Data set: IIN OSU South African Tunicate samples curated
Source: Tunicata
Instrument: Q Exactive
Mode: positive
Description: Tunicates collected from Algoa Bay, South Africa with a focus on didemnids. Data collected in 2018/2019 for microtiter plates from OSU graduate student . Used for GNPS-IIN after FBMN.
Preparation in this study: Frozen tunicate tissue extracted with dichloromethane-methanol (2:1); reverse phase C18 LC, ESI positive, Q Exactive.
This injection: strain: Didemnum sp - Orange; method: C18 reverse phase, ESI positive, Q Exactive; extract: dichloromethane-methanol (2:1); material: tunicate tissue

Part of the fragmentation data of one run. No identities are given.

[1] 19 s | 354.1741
118.0433  426, 118.0862  621, 120.0589  999, 237.0950  660

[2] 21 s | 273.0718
118.0433  673, 120.0589  999, 237.0950  326

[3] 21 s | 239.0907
76.0217  23, 78.0175  22, 86.0714  48, 118.0433  872, 119.0478  27, 120.0392  857, 120.0589  999, 121.0633  33, 122.0547  987, 239.0907  77

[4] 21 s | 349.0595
118.0433  536, 120.0590  999, 237.0950  481

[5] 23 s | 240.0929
90.9765  69, 93.9829  33, 107.9671  34, 118.0432  731, 119.0399  135, 119.0478  468, 120.0391  817, 120.0588  802, 121.0358  106, 121.0431  471, 121.0551  102, 121.0633  546, 122.0547  999, 123.0513  131, 123.0587  518, 181.0270  52, 198.2511  38, 240.0933  84

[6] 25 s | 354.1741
118.0433  456, 118.0862  654, 120.0590  999, 237.0951  590

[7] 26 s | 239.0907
78.0175  21, 86.0713  41, 118.0433  874, 119.0477  25, 120.0392  833, 120.0589  999, 121.0635  30, 122.0547  953, 239.0908  89

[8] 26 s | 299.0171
86.0714  88, 118.0433  295, 139.9881  96, 140.9427  29, 181.9807  999, 182.9646  20, 197.9758  58, 239.0132  71, 239.9682  50, 299.0168  355

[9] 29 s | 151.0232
86.0714  370, 87.0792  999, 119.0690  94, 151.0233  111

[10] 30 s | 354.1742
118.0433  474, 118.0862  634, 120.0589  999, 237.0950  708

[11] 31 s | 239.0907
76.0218  27, 78.0175  22, 86.0714  44, 118.0433  875, 119.0476  26, 120.0392  852, 120.0589  999, 121.0634  35, 122.0547  990, 239.0907  80

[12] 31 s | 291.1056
90.9768  26, 118.0433  999, 120.0589  262, 140.0249  92, 144.0587  45, 172.0536  544, 174.0691  74, 274.0796  28, 291.1057  473

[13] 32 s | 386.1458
118.0434  140, 118.0862  525, 152.0311  999, 166.8382  21, 269.0670  384, 269.0935  31, 306.0688  20

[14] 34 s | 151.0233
86.0714  364, 87.0791  999, 119.0689  93, 151.0233  101

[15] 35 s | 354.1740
118.0433  375, 118.0862  610, 120.0590  999, 237.0950  629

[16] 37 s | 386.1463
86.0714  29, 118.0432  163, 118.0862  485, 152.0310  999, 269.0670  386

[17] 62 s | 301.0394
86.0715  31, 87.0791  35, 118.0434  101, 119.0511  130, 120.0590  30, 151.0232  154, 184.0030  999

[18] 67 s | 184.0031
82.8666  41, 86.0715  298, 87.0792  156, 101.9497  62, 113.9637  244, 114.9661  173, 118.0434  173, 119.0512  999, 120.0587  89, 124.9550  98, 131.9742  112, 132.9753  89, 137.9707  85, 142.9600  72, 151.0232  604, 159.9695  49, 160.9719  117, 184.0027  618

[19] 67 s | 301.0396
86.0714  40, 87.0791  28, 118.0433  90, 119.0512  115, 120.0590  25, 151.0232  132, 184.0031  999

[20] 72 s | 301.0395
86.0714  41, 87.0792  31, 118.0433  99, 119.0512  121, 120.0590  22, 151.0232  125, 184.0031  999

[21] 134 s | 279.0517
76.0218  23, 80.9481  93, 87.0792  33, 107.9667  29, 114.0120  62, 118.0433  999, 140.1431  34, 149.0228  24, 159.9997  754, 279.0515  421

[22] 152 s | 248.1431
83.0857  277, 111.0804  153, 119.9649  20, 129.0908  73, 189.0943  999, 224.9279  31, 248.1428  781

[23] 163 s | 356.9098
90.9767  999, 127.8801  20, 158.9628  43, 220.9346  848, 288.9222  399

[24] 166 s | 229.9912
86.0714  249, 87.0792  309, 151.0233  999

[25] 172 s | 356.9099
90.9767  999, 158.9644  30, 220.9347  739, 288.9215  301

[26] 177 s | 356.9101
90.9767  999, 158.9640  28, 220.9347  766, 288.9218  330, 312.3136  20

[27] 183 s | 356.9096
90.9766  999, 158.9637  43, 220.9345  751, 288.9215  348

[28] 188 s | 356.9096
90.9766  999, 158.9637  45, 220.9345  754, 288.9218  302

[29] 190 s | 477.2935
76.0218  25, 86.0713  124, 87.0792  85, 118.0433  999, 150.0154  620, 151.0232  360, 152.0310  308, 459.2812  74, 477.2927  332

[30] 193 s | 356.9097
90.9766  999, 158.9637  39, 220.9345  759, 288.9218  294

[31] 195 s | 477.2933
76.0221  22, 86.0714  111, 87.0792  121, 118.0433  999, 150.0154  517, 151.0232  434, 152.0311  423, 153.0189  40, 340.2297  22, 459.2823  89, 477.2928  481

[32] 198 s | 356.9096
90.9767  999, 158.9642  35, 220.9346  813, 288.9220  360

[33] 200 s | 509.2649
76.0219  52, 84.0552  31, 86.0715  60, 90.9765  26, 118.0433  999, 119.0511  316, 150.0154  626, 151.0232  43, 152.0308  20, 181.9869  55, 182.9951  145, 184.0030  397, 209.2385  23, 304.8940  26, 340.2294  27, 491.2542  30, 509.2646  417

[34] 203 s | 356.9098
90.9766  999, 158.9641  39, 220.9345  769, 288.9216  341

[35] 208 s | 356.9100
90.9766  999, 158.9639  27, 220.9346  807, 288.8902  27, 288.9220  336

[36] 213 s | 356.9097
90.9766  999, 158.9643  53, 220.9345  683, 288.9217  322

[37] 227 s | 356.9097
90.9766  999, 158.9639  49, 220.9345  731, 288.9219  310

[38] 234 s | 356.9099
90.9766  999, 158.9638  48, 220.9345  766, 288.8902  20, 288.9219  347

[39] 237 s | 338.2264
120.0589  167, 203.1433  27, 219.1743  999, 338.2258  569

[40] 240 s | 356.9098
90.9766  999, 158.9643  51, 220.9346  777, 288.9218  277

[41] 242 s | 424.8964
90.9767  999, 101.1403  21, 149.9825  25, 158.9643  43, 220.9347  859, 288.9218  468

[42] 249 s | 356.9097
90.9767  999, 158.9642  49, 220.9346  747, 288.9219  363

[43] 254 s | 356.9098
90.9767  999, 158.9638  40, 220.9346  752, 288.9222  312

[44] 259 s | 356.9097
90.9767  999, 158.9638  37, 220.9346  788, 288.9221  336

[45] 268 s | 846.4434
107.0856  39, 119.0855  999, 135.0803  290, 147.0653  26, 281.1382  61, 415.2109  235

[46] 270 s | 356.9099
90.9767  999, 158.9639  56, 220.9346  787, 288.9221  312

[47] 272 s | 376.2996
77.0057  43, 84.0558  367, 86.0714  616, 87.0793  37, 90.9767  27, 119.0270  129, 135.0462  57, 136.0538  999, 226.2163  21, 335.1014  102, 358.2885  59, 376.2997  257

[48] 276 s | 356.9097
90.9767  999, 129.8482  20, 158.9641  56, 220.9345  759, 288.9218  327

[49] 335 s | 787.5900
78.8835  25, 86.0964  299, 146.9813  108, 184.0729  59, 235.0295  28, 307.2615  73, 316.1605  29, 415.7082  30, 434.8854  37, 604.5270  999, 628.3392  34, 728.5196  674, 787.5947  489

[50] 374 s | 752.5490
86.0964  135, 104.1069  20, 124.9997  49, 146.9815  102, 184.0732  999, 569.4520  57, 693.4454  33

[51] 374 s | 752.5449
86.0965  155, 124.9997  60, 146.9818  101, 184.0733  999, 569.4538  87, 693.4434  47

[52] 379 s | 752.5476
86.0966  146, 124.9998  48, 146.9817  105, 184.0734  999, 569.4531  59, 693.4494  32

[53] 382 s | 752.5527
86.0965  127, 124.9999  52, 146.9818  100, 184.0732  999, 547.4709  20, 569.4506  60, 693.4483  38

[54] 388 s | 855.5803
79.9268  45, 86.0966  312, 146.9812  96, 178.0293  57, 184.0735  135, 190.0172  59, 261.2970  57, 279.2280  68, 604.5263  999, 728.5190  537, 787.5919  836

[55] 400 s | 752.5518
86.0965  130, 124.9998  55, 146.9818  123, 184.0734  999, 569.4528  67, 693.4448  50

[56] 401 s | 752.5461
86.0965  142, 124.9998  53, 146.9816  109, 184.0733  999, 569.4534  84, 693.4426  59

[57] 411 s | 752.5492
86.0965  145, 124.9997  57, 146.9817  121, 184.0734  999, 569.4545  57, 693.4453  50

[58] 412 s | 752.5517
86.0966  164, 124.9997  42, 146.9819  122, 184.0734  999, 569.4521  58, 693.4450  50

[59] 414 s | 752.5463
86.0965  125, 125.0001  32, 146.9817  103, 184.0733  999, 569.4529  52, 693.4465  39

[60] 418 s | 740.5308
86.0966  232, 95.0856  38, 104.1066  22, 121.1009  20, 124.9996  32, 146.9819  334, 184.0734  999, 453.2369  21, 535.4708  58, 557.4536  211, 681.4459  202

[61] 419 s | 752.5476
86.0965  141, 124.9998  44, 146.9817  106, 184.0733  999, 547.4703  24, 569.4528  75, 693.4453  42

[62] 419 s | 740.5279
86.0965  239, 95.0855  36, 109.1013  21, 125.0000  39, 140.0675  22, 146.9818  430, 184.0733  999, 535.4708  127, 557.4526  179, 681.4474  158, 740.5226  214

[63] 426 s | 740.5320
86.0965  209, 95.0855  31, 124.9995  50, 146.9816  299, 184.0733  999, 535.4697  55, 557.4537  119, 681.4449  123, 740.5223  149

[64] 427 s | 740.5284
81.0701  28, 86.0966  212, 95.0856  30, 124.9998  52, 146.9819  312, 184.0735  999, 535.4712  58, 557.4539  130, 681.4470  121, 740.5221  129

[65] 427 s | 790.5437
81.0699  25, 86.0965  300, 91.0545  25, 124.9998  56, 146.9817  295, 168.0785  24, 184.0734  999, 196.0738  21, 585.4853  22, 607.4656  255, 731.4587  160

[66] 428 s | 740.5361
86.0965  209, 95.0855  30, 124.9999  60, 146.9818  302, 184.0734  999, 535.4729  62, 557.4537  139, 681.4476  107

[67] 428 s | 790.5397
81.0699  21, 86.0966  256, 91.0545  31, 91.9013  25, 95.0858  30, 104.1069  25, 105.0698  22, 125.0000  62, 146.9819  290, 184.0735  999, 196.0736  34, 452.3151  22, 585.4894  30, 607.4675  279, 607.5491  27, 731.4545  172, 756.3233  22, 790.5316  158

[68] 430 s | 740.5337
86.0965  193, 95.0858  33, 124.9997  33, 146.9818  247, 184.0733  999, 535.4701  38, 557.4525  107, 681.4449  94

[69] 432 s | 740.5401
86.0965  181, 95.0854  20, 124.9997  51, 146.9818  237, 184.0733  999, 535.4734  42, 557.4525  111, 681.4450  92

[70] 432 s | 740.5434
86.0966  182, 124.9999  50, 146.9817  207, 184.0733  999, 535.4703  44, 557.4519  89, 681.4451  77

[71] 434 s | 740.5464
86.0966  158, 125.0000  55, 146.9818  158, 184.0734  999, 535.4713  28, 557.4528  69, 681.4446  47

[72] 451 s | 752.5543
86.0965  156, 124.9995  50, 146.9819  112, 184.0734  999, 196.0737  26, 569.4523  35, 693.4429  27

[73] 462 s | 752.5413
86.0966  156, 124.9999  46, 146.9819  102, 168.0789  22, 184.0734  999, 185.0769  27, 186.0784  23, 569.4470  51, 693.4506  35, 752.5362  42

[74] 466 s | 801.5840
83.0858  24, 86.0966  356, 146.9817  214, 184.0733  157, 596.5389  60, 618.5225  999, 742.5132  653, 801.5839  208
